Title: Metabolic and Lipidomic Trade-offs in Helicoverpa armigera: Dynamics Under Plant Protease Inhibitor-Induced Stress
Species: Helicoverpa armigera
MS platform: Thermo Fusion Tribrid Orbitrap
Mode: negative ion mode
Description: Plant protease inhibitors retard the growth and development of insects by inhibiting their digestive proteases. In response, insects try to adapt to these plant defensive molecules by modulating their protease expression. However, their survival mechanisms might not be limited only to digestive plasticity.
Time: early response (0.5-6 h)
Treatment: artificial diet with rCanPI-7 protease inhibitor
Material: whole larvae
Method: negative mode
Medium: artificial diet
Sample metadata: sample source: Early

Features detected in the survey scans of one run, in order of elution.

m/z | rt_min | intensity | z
1132.5910 | 2.61 | 3.2e4 | 1
284.2235 | 2.61 | 2.2e4 | -
469.2500 | 2.61 | 2.0e4 | -
337.2058 | 2.61 | 1.9e4 | -
1062.6019 | 2.61 | 1.6e4 | -
535.3058 | 2.61 | 1.2e4 | -
974.5487 | 2.64 | 1.5e4 | -
343.2856 | 2.67 | 4.8e4 | 1
1043.5349 | 2.67 | 3.1e4 | 1
560.2440 | 2.67 | 3.1e4 | -
504.2731 | 2.67 | 2.8e4 | 1
585.3051 | 2.67 | 2.4e4 | -
628.2282 | 2.67 | 1.9e4 | 1
686.3953 | 2.67 | 1.3e4 | -
985.5572 | 2.67 | 1.2e4 | -
1053.5713 | 2.67 | 1.1e4 | 1
590.2595 | 2.67 | 1.1e4 | -
1193.5573 | 2.67 | 1.0e4 | -
1131.5877 | 2.70 | 5.7e4 | -
590.3469 | 2.70 | 4.1e4 | 1
506.2896 | 2.70 | 3.2e4 | 1
665.2931 | 2.70 | 2.4e4 | 1
590.2718 | 2.70 | 1.9e4 | 1
1021.5534 | 2.70 | 1.7e4 | 1
696.2150 | 2.70 | 1.7e4 | -
419.3018 | 2.70 | 1.6e4 | -
857.5719 | 2.70 | 1.6e4 | 1
417.2859 | 2.70 | 1.6e4 | -
984.5531 | 2.70 | 1.1e4 | -
567.3168 | 2.70 | 9.6e3 | -
606.2367 | 2.73 | 4.9e4 | 1
534.2368 | 2.73 | 3.3e4 | 1
1199.5748 | 2.73 | 1.8e4 | -
1111.5218 | 2.73 | 1.7e4 | 1
590.3159 | 2.73 | 1.7e4 | 1
365.2309 | 2.73 | 1.7e4 | -
485.2498 | 2.73 | 9.6e3 | -
658.2465 | 2.73 | 9.4e3 | 1
553.2705 | 2.76 | 8.7e4 | 1
395.2915 | 2.76 | 6.1e4 | 1
